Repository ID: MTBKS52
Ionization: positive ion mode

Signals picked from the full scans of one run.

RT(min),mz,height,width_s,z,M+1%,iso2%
7.80,111.524,9.8e0,5,-,-,-
7.81,115.970,2.3e1,4,-,-,-
7.82,165.990,9.1e0,8,-,-,-
7.83,110.023,2.7e1,32,-,-,-
7.83,169.977,1.9e1,9,-,-,-
7.83,139.990,1.6e1,5,-,-,-
7.83,116.982,6.1e0,6,-,-,-
7.85,113.020,7.1e0,4,-,-,-
7.86,131.973,8.1e0,4,-,-,-
7.88,111.528,1.0e1,8,-,-,-
7.89,129.955,6.1e0,5,-,-,-
7.89,608.258,6.0e0,3,-,-,-
7.90,156.965,1.0e1,8,-,-,-
7.92,638.202,2.4e1,3,-,-,-
7.92,114.979,9.1e0,4,-,-,-
7.93,607.267,1.6e1,5,-,-,-
7.93,143.970,1.6e1,4,-,-,-
7.93,113.022,9.1e0,4,-,-,-
7.93,142.974,6.7e0,4,-,-,-
7.94,126.968,7.1e0,3,-,-,-
7.95,139.991,2.0e1,9,-,-,-
7.95,171.997,1.9e1,6,-,-,-
7.96,257.221,2.4e1,5,-,-,-
7.97,111.987,2.6e1,7,-,-,-
7.97,154.994,2.5e1,8,-,-,-
7.97,679.215,1.0e1,6,-,-,-
7.97,603.325,7.1e0,3,-,-,-
7.98,186.957,4.9e1,23,-,-,-
7.98,301.242,4.8e1,4,-,-,-
7.98,143.959,1.3e1,4,-,-,-
8.00,141.963,4.6e1,11,-,-,-
8.00,111.521,1.2e1,5,-,-,-
8.01,149.952,7.1e0,5,-,-,-
8.01,140.956,6.1e0,3,-,-,-
8.02,158.005,4.1e1,15,-,-,-
8.03,145.931,1.2e1,4,-,-,-
8.05,112.021,4.3e1,58,-,-,-
8.05,223.994,1.0e1,5,-,-,-
8.06,154.988,2.0e1,9,-,-,-
8.07,111.990,2.3e1,3,-,-,-
8.07,130.014,1.7e1,8,-,-,-
8.07,127.966,5.8e0,3,-,-,-
8.08,111.525,1.3e1,8,-,-,-
8.08,100.513,1.7e1,11,-,-,-
8.08,102.015,1.1e1,4,-,-,-
8.08,116.978,7.1e0,4,-,-,-
8.09,111.986,2.9e1,8,-,-,-
8.09,169.981,2.1e1,13,-,-,-
8.09,258.887,1.4e1,7,-,-,-
8.11,115.972,1.9e1,5,-,-,-
8.11,129.953,6.1e0,6,-,-,-
8.12,149.944,1.0e1,4,-,-,-
8.12,117.964,8.2e0,4,-,-,-
8.14,100.018,6.1e0,5,-,-,-
8.14,109.027,7.1e0,7,-,-,-
8.15,116.984,6.1e0,8,-,-,-
8.17,140.998,1.4e1,4,-,-,-
8.17,149.023,1.0e1,4,-,-,-
8.18,184.989,1.4e1,10,-,-,-
8.19,141.965,4.6e1,5,-,-,-
8.20,110.524,8.9e0,4,-,-,-
8.21,229.196,6.1e0,4,-,-,-
8.23,130.013,2.2e1,9,-,-,-
8.23,149.954,1.0e1,4,-,-,-
8.23,143.041,1.0e1,8,-,-,-
8.24,130.010,2.0e1,7,-,-,-
8.24,467.252,1.1e1,3,-,-,-
8.26,100.016,8.1e0,4,-,-,-
8.27,111.525,1.3e1,11,-,-,-
8.27,112.523,8.1e0,9,-,-,-
8.28,111.989,2.8e1,22,-,-,-
8.28,193.158,1.0e1,5,-,-,-
8.28,175.143,7.1e0,7,-,-,-
8.28,144.986,6.8e0,3,-,-,-
8.29,139.992,2.3e1,14,-,-,-
8.29,143.964,9.1e0,3,-,-,-
8.29,211.173,9.1e0,4,-,-,-
8.30,303.881,8.9e0,8,-,-,-
8.30,154.990,2.3e1,10,-,-,-
8.31,158.006,3.4e1,11,-,-,-
8.32,141.964,5.0e1,7,-,-,-
8.32,258.878,1.4e1,6,-,-,-
8.33,223.991,6.1e0,8,-,-,-
8.34,241.887,1.5e1,4,-,-,-
8.36,141.004,9.1e0,4,-,-,-
8.37,127.969,6.1e0,6,-,-,-
8.37,101.515,6.1e0,7,-,-,-
8.38,112.518,9.1e0,4,-,-,-
8.39,115.968,1.9e1,9,-,-,-
8.39,169.981,1.7e1,6,-,-,-
8.39,100.514,1.6e1,5,-,-,-
8.39,184.988,1.2e1,5,-,-,-
8.39,353.219,6.1e0,6,-,-,-
8.40,182.974,2.1e1,4,-,-,-
8.40,130.011,1.9e1,5,-,-,-
8.41,112.965,1.9e1,8,-,-,-
8.41,111.522,1.3e1,7,-,-,-
8.41,142.988,9.1e0,3,-,-,-
8.41,117.934,6.6e0,6,-,-,-
8.42,199.984,1.0e1,3,-,-,-
8.44,303.868,9.1e0,3,-,-,-
8.45,171.995,1.5e1,10,-,-,-
8.45,467.264,1.0e1,4,-,-,-
8.45,113.021,9.1e0,3,-,-,-
8.46,102.018,1.4e1,12,-,-,-
8.46,337.255,6.7e0,2,-,-,-
8.47,145.930,1.2e1,4,-,-,-
8.47,158.008,3.3e1,5,-,-,-
8.47,143.970,1.0e1,4,-,-,-
8.47,140.998,9.4e0,4,-,-,-
8.47,147.965,8.1e0,3,-,-,-
8.47,143.044,8.1e0,6,-,-,-
8.47,149.948,7.4e0,4,-,-,-
8.48,100.010,6.1e0,5,-,-,-
8.49,139.996,2.1e1,7,-,-,-
8.52,112.521,1.1e1,4,-,-,-
8.53,100.515,1.2e1,3,-,-,-
8.54,143.965,1.5e1,4,-,-,-
8.55,145.935,1.5e1,6,-,-,-
8.55,485.281,1.1e1,2,-,-,-
8.57,467.255,1.1e1,9,-,-,-
8.57,101.012,6.1e0,5,-,-,-
8.58,158.004,3.5e1,9,-,-,-
8.59,139.991,2.0e1,6,-,-,-
8.59,144.982,7.1e0,4,-,-,-
8.60,112.022,4.3e1,9,-,-,-
8.61,100.516,1.7e1,5,-,-,-
8.61,113.020,1.0e1,5,-,-,-
8.62,137.970,8.8e0,7,-,-,-
8.63,115.970,2.3e1,12,-,-,-
8.63,143.041,8.1e0,3,-,-,-
8.63,485.276,7.2e0,5,-,-,-
8.65,111.989,1.7e1,7,-,-,-
8.65,143.957,1.6e1,4,-,-,-
8.66,165.986,8.1e0,12,-,-,-
8.67,112.527,6.1e0,10,-,-,-
8.68,102.022,2.0e1,4,-,-,-
8.69,169.976,1.7e1,3,-,-,-
8.70,111.985,2.1e1,5,-,-,-
8.70,274.273,8.1e0,3,-,-,-
8.70,243.876,7.1e0,3,-,-,-
8.72,158.002,3.6e1,5,-,-,-
8.72,143.966,1.4e1,6,-,-,-
8.73,156.972,1.2e1,13,-,-,-
8.74,241.879,1.7e1,5,-,-,-
8.74,142.959,6.0e0,5,-,-,-
8.75,130.015,1.6e1,10,-,-,-
8.77,111.524,1.6e1,27,-,-,-
8.77,102.092,6.1e0,4,-,-,-
8.79,113.020,1.0e1,6,-,-,-
8.79,110.023,3.1e1,35,-,-,-
8.81,141.963,4.4e1,12,-,-,-
8.82,156.965,1.3e1,8,-,-,-
8.82,113.015,8.5e0,4,-,-,-
8.84,100.016,9.4e0,6,-,-,-
8.84,147.968,6.1e0,3,-,-,-
8.85,154.993,2.6e1,10,-,-,-
8.86,169.972,1.5e1,5,-,-,-
8.87,100.517,1.5e1,5,-,-,-
8.89,130.016,2.2e1,4,-,-,-
8.89,143.049,7.1e0,5,-,-,-
8.90,139.992,2.7e1,7,-,-,-
8.90,112.965,1.1e1,5,-,-,-
8.90,140.989,1.1e1,5,-,-,-
8.90,112.521,9.1e0,9,-,-,-
8.90,124.969,6.1e0,4,-,-,-
8.90,159.972,1.2e1,4,-,-,-
8.90,102.096,7.1e0,6,-,-,-
8.91,141.961,3.9e1,3,-,-,-
8.91,130.011,1.7e1,13,-,-,-
8.91,102.019,1.5e1,2,-,-,-
8.91,184.984,1.4e1,10,-,-,-
8.91,176.980,6.1e0,5,-,-,-
8.92,117.964,9.1e0,7,-,-,-
8.94,115.975,2.1e1,6,-,-,-
8.94,449.230,1.2e1,5,-,-,-
8.95,158.006,3.9e1,13,-,-,-
8.95,113.014,1.6e1,5,-,-,-
8.95,156.982,1.1e1,5,-,-,-
8.97,154.990,3.1e1,3,-,-,-
8.97,144.988,6.1e0,4,-,-,-
8.98,415.195,5.8e0,5,-,-,-
8.99,111.527,1.5e1,9,-,-,-
9.01,142.961,6.1e0,2,-,-,-
9.01,141.966,4.4e1,3,-,-,-
9.01,158.005,3.4e1,10,-,-,-
9.01,449.255,9.1e0,3,-,-,-
9.03,419.203,3.5e1,2,-,-,-
9.03,139.989,2.2e1,6,-,-,-
9.03,147.068,7.1e0,3,-,-,-
9.04,790.318,1.3e1,4,-,-,-
9.04,281.093,1.3e1,4,-,-,-
9.05,258.879,1.0e1,8,-,-,-
9.06,105.077,4.8e1,4,-,-,-
9.07,130.016,2.0e1,8,-,-,-
9.07,171.991,1.5e1,7,-,-,-
9.07,487.089,1.3e1,2,-,-,-
9.07,488.237,2.0e1,4,-,-,-
9.07,126.965,1.0e1,3,-,-,-
9.07,199.986,7.1e0,4,-,-,-
